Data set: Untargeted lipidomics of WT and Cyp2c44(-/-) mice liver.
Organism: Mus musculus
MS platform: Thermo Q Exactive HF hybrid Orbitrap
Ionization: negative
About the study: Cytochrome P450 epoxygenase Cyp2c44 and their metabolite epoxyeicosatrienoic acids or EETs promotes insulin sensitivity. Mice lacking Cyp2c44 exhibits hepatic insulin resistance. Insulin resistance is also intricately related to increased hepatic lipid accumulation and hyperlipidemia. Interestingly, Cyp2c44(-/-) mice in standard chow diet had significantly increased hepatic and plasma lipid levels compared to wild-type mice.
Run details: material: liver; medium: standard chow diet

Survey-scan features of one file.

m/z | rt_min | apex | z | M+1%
255.2205 | 0.50 | 1.4e5 | - | -
253.0721 | 0.50 | 1.4e5 | - | -
224.1065 | 0.50 | 1.3e5 | - | -
213.0406 | 0.50 | 1.1e5 | - | -
225.1134 | 0.51 | 1.4e6 | - | -
278.2258 | 0.51 | 1.3e6 | - | -
207.1028 | 0.51 | 1.2e6 | - | -
211.1342 | 0.51 | 1.0e6 | - | -
237.1134 | 0.51 | 9.9e5 | - | -
227.2018 | 0.51 | 9.6e5 | 1 | 17
217.1599 | 0.51 | 8.8e5 | 1 | 16
255.1242 | 0.51 | 6.3e5 | - | -
235.1342 | 0.51 | 6.0e5 | 1 | 13
219.1756 | 0.51 | 5.0e5 | 1 | 17
231.1391 | 0.51 | 4.9e5 | - | -
263.1653 | 0.51 | 3.8e5 | - | -
208.1107 | 0.51 | 3.2e5 | - | -
251.0928 | 0.51 | 3.1e5 | - | -
232.1474 | 0.51 | 2.4e5 | - | -
255.1762 | 0.51 | 2.4e5 | - | -
222.1265 | 0.51 | 1.9e5 | - | -
337.1664 | 0.51 | 1.8e5 | - | -
243.1389 | 0.51 | 1.8e5 | - | -
236.1062 | 0.51 | 1.7e5 | - | -
238.1220 | 0.51 | 1.7e5 | - | -
233.1034 | 0.51 | 1.5e5 | - | -
234.1573 | 0.51 | 1.4e5 | - | -
250.1583 | 0.51 | 1.3e5 | - | -
259.1549 | 0.51 | 1.3e5 | - | -
211.1705 | 0.51 | 1.3e5 | - | -
234.0746 | 0.51 | 1.3e5 | - | -
219.0664 | 0.51 | 1.1e5 | - | -
418.3445 | 0.51 | 1.1e5 | - | -
235.1705 | 0.53 | 7.2e5 | 1 | 16
307.1557 | 0.53 | 1.9e5 | - | -
275.1656 | 0.53 | 1.8e5 | - | -
255.2457 | 0.53 | 1.5e5 | - | -
217.0871 | 0.53 | 1.3e5 | - | -
243.1754 | 0.53 | 1.2e5 | - | -
328.2234 | 0.53 | 1.2e5 | - | -
554.7190 | 0.59 | 2.9e5 | - | -
326.8310 | 0.61 | 1.3e6 | 1 | 8
324.8357 | 0.61 | 1.7e5 | - | -
210.8845 | 0.63 | 4.5e5 | - | -
212.8822 | 0.63 | 3.3e5 | - | -
298.8361 | 0.63 | 1.8e5 | - | -
230.7667 | 0.63 | 1.7e5 | - | -
386.8421 | 0.63 | 1.2e5 | - | -
232.7643 | 0.65 | 3.2e5 | - | -
234.7618 | 0.65 | 2.2e5 | - | -
476.7766 | 0.65 | 1.2e5 | - | -
316.8021 | 0.67 | 2.0e5 | - | -
318.7990 | 0.69 | 1.2e5 | - | -
215.0103 | 0.90 | 4.0e5 | - | -
225.8978 | 0.90 | 2.6e5 | - | -
217.8659 | 0.93 | 1.5e5 | - | -
215.8689 | 0.97 | 2.2e5 | - | -
231.9321 | 1.21 | 5.4e5 | - | -
326.9038 | 1.29 | 3.3e5 | - | -
462.8789 | 1.29 | 2.7e5 | - | -
258.9160 | 1.29 | 2.5e5 | - | -
530.8665 | 1.29 | 2.2e5 | - | -
394.8910 | 1.30 | 6.7e5 | - | -
213.0156 | 1.30 | 4.2e5 | - | -
795.8330 | 1.30 | 3.3e5 | 1 | 59
348.8965 | 1.30 | 3.0e5 | - | -
316.9312 | 1.30 | 2.1e5 | - | -
843.3315 | 1.30 | 1.7e5 | - | -
666.8400 | 1.30 | 1.6e5 | - | -
318.3538 | 1.30 | 1.5e5 | - | -
690.8788 | 1.32 | 1.1e6 | - | -
698.8660 | 1.32 | 1.0e6 | 1 | 18
732.8600 | 1.32 | 9.7e5 | 1 | 20
594.8424 | 1.32 | 9.5e5 | - | -
996.8234 | 1.32 | 8.9e5 | 1 | 17
758.8665 | 1.32 | 8.7e5 | - | -
664.8721 | 1.32 | 7.7e5 | - | -
834.8413 | 1.32 | 6.8e5 | - | -
826.8547 | 1.32 | 6.4e5 | - | -
263.0974 | 1.32 | 6.3e5 | - | -
622.8910 | 1.32 | 5.8e5 | - | -
335.0618 | 1.32 | 5.5e5 | - | -
868.8356 | 1.32 | 5.3e5 | - | -
960.7842 | 1.32 | 4.9e5 | - | -
651.8705 | 1.32 | 4.8e5 | 1 | 45
706.8532 | 1.32 | 4.8e5 | - | -
902.8290 | 1.32 | 4.6e5 | - | -
753.8517 | 1.32 | 4.6e5 | 1 | 27
787.8462 | 1.32 | 4.6e5 | - | -
894.8421 | 1.32 | 4.5e5 | - | -
1064.8106 | 1.32 | 4.4e5 | - | -
774.8410 | 1.32 | 4.3e5 | 2 | 47
1080.7843 | 1.32 | 4.1e5 | - | -
727.8456 | 1.32 | 3.9e5 | 1 | 60
596.8401 | 1.32 | 3.7e5 | - | -
471.0358 | 1.32 | 3.5e5 | - | -
699.3686 | 1.32 | 3.5e5 | 2 | 53
659.8576 | 1.32 | 3.4e5 | 1 | 60
460.8654 | 1.32 | 3.3e5 | - | -
237.0382 | 1.32 | 3.1e5 | - | -
657.3871 | 1.32 | 3.0e5 | - | -
691.3806 | 1.32 | 3.0e5 | - | -
300.9644 | 1.32 | 2.9e5 | - | -
767.3571 | 1.32 | 2.7e5 | - | -
897.8150 | 1.32 | 2.6e5 | - | -
735.8328 | 1.32 | 2.5e5 | - | -
816.8234 | 1.32 | 2.5e5 | - | -
772.8009 | 1.32 | 2.4e5 | - | -
931.8078 | 1.32 | 2.4e5 | - | -
327.9703 | 1.32 | 2.4e5 | - | -
1072.7993 | 1.32 | 2.4e5 | - | -
463.9445 | 1.32 | 2.4e5 | - | -
296.8909 | 1.32 | 2.3e5 | - | -
1028.7720 | 1.32 | 2.3e5 | - | -
665.3747 | 1.32 | 2.2e5 | - | -
432.8659 | 1.32 | 2.2e5 | - | -
835.3443 | 1.32 | 2.2e5 | - | -
1054.7797 | 1.32 | 2.2e5 | - | -
889.8267 | 1.32 | 2.1e5 | - | -
748.8356 | 1.32 | 2.1e5 | - | -
803.8198 | 1.32 | 2.0e5 | - | -
769.8269 | 1.32 | 1.9e5 | - | -
884.8107 | 1.32 | 1.9e5 | - | -
908.7734 | 1.32 | 1.8e5 | - | -
746.7923 | 1.32 | 1.8e5 | - | -
840.7874 | 1.32 | 1.8e5 | - | -
667.8443 | 1.32 | 1.7e5 | - | -
1002.7671 | 1.32 | 1.7e5 | - | -
502.8502 | 1.32 | 1.7e5 | - | -
923.8200 | 1.32 | 1.6e5 | - | -
431.0550 | 1.32 | 1.6e5 | - | -
774.8002 | 1.32 | 1.5e5 | - | -
999.7961 | 1.32 | 1.4e5 | - | -
680.8487 | 1.32 | 1.4e5 | - | -
1070.7558 | 1.32 | 1.4e5 | - | -
741.3515 | 1.32 | 1.4e5 | - | -
315.5522 | 1.32 | 1.3e5 | - | -
694.3544 | 1.32 | 1.3e5 | - | -
728.3477 | 1.32 | 1.2e5 | - | -
944.8094 | 1.34 | 1.3e6 | 1 | 20
662.8301 | 1.34 | 1.0e6 | - | -
850.8190 | 1.34 | 1.0e6 | 1 | 18
526.8554 | 1.34 | 9.4e5 | - | -
766.8539 | 1.34 | 9.4e5 | - | -
730.8182 | 1.34 | 9.3e5 | - | -
688.8332 | 1.34 | 9.2e5 | 1 | 19
756.8215 | 1.34 | 9.2e5 | 1 | 19
620.8455 | 1.34 | 8.8e5 | - | -
458.8682 | 1.34 | 8.4e5 | - | -
552.8586 | 1.34 | 7.8e5 | - | -
798.8061 | 1.34 | 7.7e5 | 1 | 20
1012.7972 | 1.34 | 7.5e5 | 1 | 24
824.8094 | 1.34 | 7.4e5 | 1 | 30
240.9289 | 1.34 | 7.4e5 | - | -
800.8479 | 1.34 | 6.7e5 | 1 | 26
892.7970 | 1.34 | 6.5e5 | 1 | 26
918.8064 | 1.34 | 6.3e5 | 1 | 20
719.8585 | 1.34 | 5.6e5 | 1 | 43
685.8644 | 1.34 | 5.6e5 | 1 | 34
322.8937 | 1.34 | 5.2e5 | - | -
416.8839 | 1.34 | 4.9e5 | - | -
693.8517 | 1.34 | 4.5e5 | 1 | 54
761.8395 | 1.34 | 4.5e5 | 1 | 56
630.8784 | 1.34 | 4.2e5 | - | -
934.7818 | 1.34 | 4.2e5 | - | -
842.8284 | 1.34 | 3.8e5 | - | -
733.3615 | 1.34 | 3.6e5 | 2 | 55
821.8401 | 1.34 | 3.6e5 | - | -
829.8270 | 1.34 | 3.4e5 | 1 | 63
725.3752 | 1.34 | 3.4e5 | - | -
936.8240 | 1.34 | 3.3e5 | - | -
664.8273 | 1.34 | 3.2e5 | - | -
617.8765 | 1.34 | 2.9e5 | - | -
469.9141 | 1.34 | 2.9e5 | - | -
801.3494 | 1.34 | 2.7e5 | 2 | 65
910.8161 | 1.34 | 2.6e5 | - | -
500.8529 | 1.34 | 2.6e5 | - | -
855.8332 | 1.34 | 2.5e5 | - | -
596.8839 | 1.34 | 2.5e5 | - | -
863.8203 | 1.34 | 2.5e5 | 1 | 69
986.7937 | 1.34 | 2.5e5 | - | -
568.8398 | 1.34 | 2.5e5 | - | -
704.8135 | 1.34 | 2.5e5 | - | -
759.3688 | 1.34 | 2.5e5 | - | -
970.8162 | 1.34 | 2.5e5 | - | -
793.3615 | 1.34 | 2.4e5 | - | -
962.8309 | 1.34 | 2.3e5 | - | -
598.8532 | 1.34 | 2.2e5 | - | -
814.7806 | 1.34 | 2.1e5 | - | -
564.9372 | 1.34 | 2.1e5 | - | -
625.8641 | 1.34 | 2.0e5 | - | -
607.0108 | 1.34 | 2.0e5 | - | -
1004.8122 | 1.34 | 2.0e5 | - | -
871.8076 | 1.34 | 2.0e5 | - | -
869.3371 | 1.34 | 1.9e5 | - | -
1148.7714 | 1.34 | 1.9e5 | - | -
363.0680 | 1.34 | 1.9e5 | - | -
531.9323 | 1.34 | 1.9e5 | - | -
827.3568 | 1.34 | 1.9e5 | - | -
289.0679 | 1.34 | 1.9e5 | - | -
610.9426 | 1.34 | 1.8e5 | - | -
570.8368 | 1.34 | 1.8e5 | - | -
882.7680 | 1.34 | 1.8e5 | - | -
965.8015 | 1.34 | 1.8e5 | - | -
265.9508 | 1.34 | 1.8e5 | - | -
324.8909 | 1.34 | 1.8e5 | - | -
638.8246 | 1.34 | 1.8e5 | - | -
1132.7949 | 1.34 | 1.8e5 | - | -
707.3556 | 1.34 | 1.7e5 | - | -
978.8036 | 1.34 | 1.7e5 | - | -
936.7780 | 1.34 | 1.7e5 | - | -
861.3496 | 1.34 | 1.6e5 | - | -
632.9245 | 1.34 | 1.6e5 | - | -
610.8165 | 1.34 | 1.6e5 | - | -
259.9822 | 1.34 | 1.6e5 | - | -
706.8124 | 1.34 | 1.5e5 | - | -
366.8753 | 1.34 | 1.5e5 | - | -
1030.8173 | 1.34 | 1.4e5 | - | -
537.9046 | 1.34 | 1.4e5 | - | -
742.9855 | 1.34 | 1.4e5 | - | -
722.8310 | 1.34 | 1.4e5 | - | -
667.9069 | 1.34 | 1.3e5 | - | -
830.3301 | 1.34 | 1.3e5 | - | -
298.8881 | 1.34 | 1.2e5 | - | -
877.3257 | 1.34 | 1.1e5 | - | -
271.0063 | 1.35 | 1.4e6 | - | -
484.8710 | 1.35 | 7.4e5 | - | -
866.7935 | 1.35 | 6.1e5 | 1 | 19
390.8811 | 1.35 | 6.0e5 | - | -
219.0138 | 1.35 | 4.2e5 | - | -
360.9756 | 1.35 | 4.1e5 | - | -
474.9686 | 1.35 | 4.1e5 | - | -
406.9815 | 1.35 | 4.0e5 | - | -
732.8168 | 1.35 | 4.0e5 | - | -
333.9388 | 1.35 | 3.9e5 | - | -
401.9260 | 1.35 | 3.7e5 | - | -
528.8524 | 1.35 | 3.7e5 | - | -
403.0487 | 1.35 | 3.7e5 | - | -
281.1086 | 1.35 | 3.7e5 | - | -
636.8259 | 1.35 | 2.9e5 | - | -
428.9627 | 1.35 | 2.7e5 | - | -
243.0623 | 1.35 | 2.7e5 | - | -
542.9562 | 1.35 | 2.5e5 | - | -
392.8781 | 1.35 | 2.4e5 | - | -
700.9126 | 1.35 | 2.3e5 | - | -
395.9575 | 1.35 | 2.3e5 | - | -
225.0618 | 1.35 | 2.2e5 | - | -
539.0236 | 1.35 | 2.2e5 | - | -
338.9941 | 1.35 | 2.1e5 | - | -
837.8140 | 1.35 | 2.0e5 | - | -
364.8783 | 1.35 | 1.9e5 | - | -
678.8042 | 1.35 | 1.7e5 | - | -
496.9503 | 1.35 | 1.7e5 | - | -
254.9059 | 1.35 | 1.7e5 | - | -
444.9587 | 1.35 | 1.7e5 | - | -
599.9193 | 1.35 | 1.6e5 | - | -
622.8453 | 1.35 | 1.5e5 | - | -
542.8296 | 1.35 | 1.4e5 | - | -
232.0593 | 1.35 | 1.3e5 | - | -
200.1198 | 1.35 | 1.3e5 | - | -
305.0261 | 1.35 | 1.3e5 | - | -
280.9088 | 1.35 | 1.2e5 | - | -
554.8564 | 1.35 | 1.2e5 | - | -
203.0189 | 1.37 | 9.5e5 | - | -
292.9883 | 1.37 | 6.9e5 | - | -
308.9835 | 1.37 | 3.0e5 | - | -
287.0014 | 1.37 | 2.9e5 | - | -
312.0960 | 1.37 | 2.9e5 | - | -
376.9711 | 1.37 | 1.5e5 | - | -
205.0232 | 1.39 | 2.6e5 | - | -
333.1203 | 1.47 | 1.3e6 | - | -
217.1083 | 1.47 | 1.1e6 | - | -
337.0705 | 1.47 | 9.1e5 | - | -
331.1046 | 1.47 | 8.4e5 | - | -
371.0969 | 1.47 | 8.2e5 | - | -
263.1138 | 1.47 | 8.2e5 | - | -
212.9796 | 1.47 | 7.9e5 | - | -
291.1092 | 1.47 | 5.5e5 | - | -
287.0779 | 1.47 | 5.2e5 | - | -
321.1204 | 1.47 | 5.0e5 | - | -
459.1510 | 1.47 | 3.7e5 | - | -
339.0670 | 1.47 | 3.0e5 | - | -
245.0669 | 1.47 | 2.9e5 | - | -
229.1083 | 1.49 | 1.4e6 | - | -
433.1727 | 1.49 | 1.4e6 | - | -
303.1457 | 1.49 | 1.3e6 | - | -
287.1505 | 1.49 | 1.3e6 | - | -
385.1513 | 1.49 | 1.3e6 | - | -
245.1033 | 1.49 | 1.3e6 | - | -
255.0878 | 1.49 | 1.3e6 | - | -
401.1461 | 1.49 | 1.3e6 | - | -
445.1723 | 1.49 | 1.2e6 | - | -
223.0979 | 1.49 | 1.2e6 | - | -
345.1200 | 1.49 | 1.2e6 | - | -
349.1516 | 1.49 | 1.2e6 | - | -
253.1084 | 1.49 | 1.2e6 | - | -
431.1568 | 1.49 | 1.1e6 | - | -
305.1250 | 1.49 | 1.1e6 | - | -
331.1771 | 1.49 | 1.1e6 | - | -
343.1770 | 1.49 | 1.1e6 | - | -
243.0876 | 1.49 | 1.1e6 | - | -
387.1305 | 1.49 | 1.0e6 | - | -
357.1202 | 1.49 | 1.0e6 | - | -
301.0938 | 1.49 | 1.0e6 | - | -
269.1033 | 1.49 | 1.0e6 | - | -
341.1251 | 1.49 | 9.7e5 | - | -
285.0985 | 1.49 | 9.5e5 | - | -
241.0724 | 1.49 | 8.9e5 | - | -
305.1614 | 1.49 | 8.8e5 | - | -
349.1874 | 1.49 | 8.8e5 | - | -
231.0876 | 1.49 | 8.6e5 | - | -
333.1927 | 1.49 | 8.5e5 | - | -
289.0935 | 1.49 | 8.2e5 | - | -
429.1399 | 1.49 | 8.2e5 | - | -
225.0771 | 1.49 | 8.2e5 | - | -
275.1503 | 1.49 | 8.0e5 | - | -
271.0826 | 1.49 | 7.9e5 | - | -
327.1096 | 1.49 | 7.8e5 | - | -
291.0646 | 1.49 | 7.7e5 | - | -
427.1611 | 1.49 | 7.6e5 | - | -
441.1770 | 1.49 | 7.4e5 | - | -
259.1552 | 1.49 | 7.1e5 | - | -
247.0825 | 1.49 | 7.1e5 | - | -
213.0772 | 1.49 | 7.0e5 | - | -
421.1735 | 1.49 | 6.6e5 | - | -
233.1033 | 1.49 | 6.3e5 | - | -
417.1421 | 1.49 | 6.1e5 | - | -
397.1509 | 1.49 | 6.0e5 | - | -
379.1621 | 1.49 | 5.9e5 | - | -
343.1043 | 1.49 | 5.9e5 | - | -
385.1134 | 1.49 | 5.9e5 | - | -
319.1047 | 1.49 | 5.9e5 | - | -
237.0771 | 1.49 | 5.8e5 | - | -
461.1675 | 1.49 | 5.7e5 | - | -
321.1561 | 1.49 | 5.5e5 | - | -
283.0837 | 1.49 | 5.4e5 | - | -
319.1769 | 1.49 | 5.3e5 | - | -
259.0825 | 1.49 | 5.0e5 | - | -
247.1190 | 1.49 | 4.9e5 | - | -
383.1353 | 1.49 | 4.9e5 | - | -
373.1149 | 1.49 | 4.8e5 | - | -
407.1573 | 1.49 | 4.7e5 | - | -
226.9949 | 1.49 | 4.7e5 | - | -
415.1250 | 1.49 | 4.4e5 | - | -
277.1298 | 1.49 | 4.3e5 | - | -
275.0775 | 1.49 | 4.3e5 | - | -
499.1817 | 1.49 | 4.3e5 | - | -
403.1264 | 1.49 | 4.2e5 | - | -
463.1836 | 1.49 | 4.2e5 | - | -
469.1704 | 1.49 | 3.9e5 | - | -
300.1178 | 1.49 | 3.7e5 | - | -
267.0876 | 1.49 | 3.4e5 | - | -
261.1345 | 1.49 | 3.4e5 | - | -
471.1501 | 1.49 | 3.2e5 | - | -
405.1424 | 1.49 | 3.0e5 | - | -
447.1519 | 1.49 | 2.9e5 | - | -
293.1249 | 1.49 | 2.7e5 | - | -
355.1048 | 1.49 | 2.7e5 | - | -
377.1466 | 1.51 | 1.4e6 | - | -
363.1673 | 1.51 | 1.4e6 | 1 | 26
371.1356 | 1.51 | 1.3e6 | - | -
335.1360 | 1.51 | 1.3e6 | - | -
443.1931 | 1.51 | 1.3e6 | 1 | 23
405.2139 | 1.51 | 1.3e6 | 1 | 21
399.1668 | 1.51 | 1.3e6 | - | -
449.2043 | 1.51 | 1.2e6 | 1 | 25
385.1878 | 1.51 | 1.2e6 | - | -
487.2190 | 1.51 | 1.2e6 | 1 | 25
407.1939 | 1.51 | 1.2e6 | - | -
459.1881 | 1.51 | 1.2e6 | 1 | 28
297.0989 | 1.51 | 1.1e6 | - | -
503.2146 | 1.51 | 1.0e6 | 1 | 26
355.1411 | 1.51 | 1.0e6 | - | -
489.1988 | 1.51 | 1.0e6 | - | -
505.2307 | 1.51 | 1.0e6 | - | -
413.1827 | 1.51 | 9.7e5 | - | -
369.1563 | 1.51 | 8.8e5 | - | -
393.1787 | 1.51 | 8.1e5 | - | -
419.1580 | 1.51 | 7.8e5 | - | -
325.1303 | 1.51 | 7.8e5 | - | -
389.2191 | 1.51 | 7.5e5 | - | -
501.1983 | 1.51 | 7.5e5 | - | -
457.1718 | 1.51 | 7.5e5 | - | -
479.2509 | 1.51 | 7.2e5 | - | -
443.1561 | 1.51 | 6.9e5 | - | -
475.1826 | 1.51 | 6.9e5 | - | -
499.2185 | 1.51 | 6.9e5 | - | -
437.2400 | 1.51 | 6.8e5 | - | -
255.1241 | 1.51 | 6.6e5 | - | -
311.1150 | 1.51 | 6.6e5 | - | -
559.2390 | 1.51 | 6.2e5 | - | -
533.2253 | 1.51 | 6.2e5 | - | -
413.1460 | 1.51 | 6.1e5 | - | -
293.0803 | 1.51 | 6.1e5 | - | -
313.1666 | 1.51 | 6.1e5 | - | -
473.1664 | 1.51 | 6.0e5 | - | -
421.2454 | 1.51 | 5.6e5 | - | -
535.2409 | 1.51 | 5.6e5 | - | -
291.1455 | 1.51 | 5.5e5 | - | -
371.1887 | 1.51 | 5.3e5 | - | -
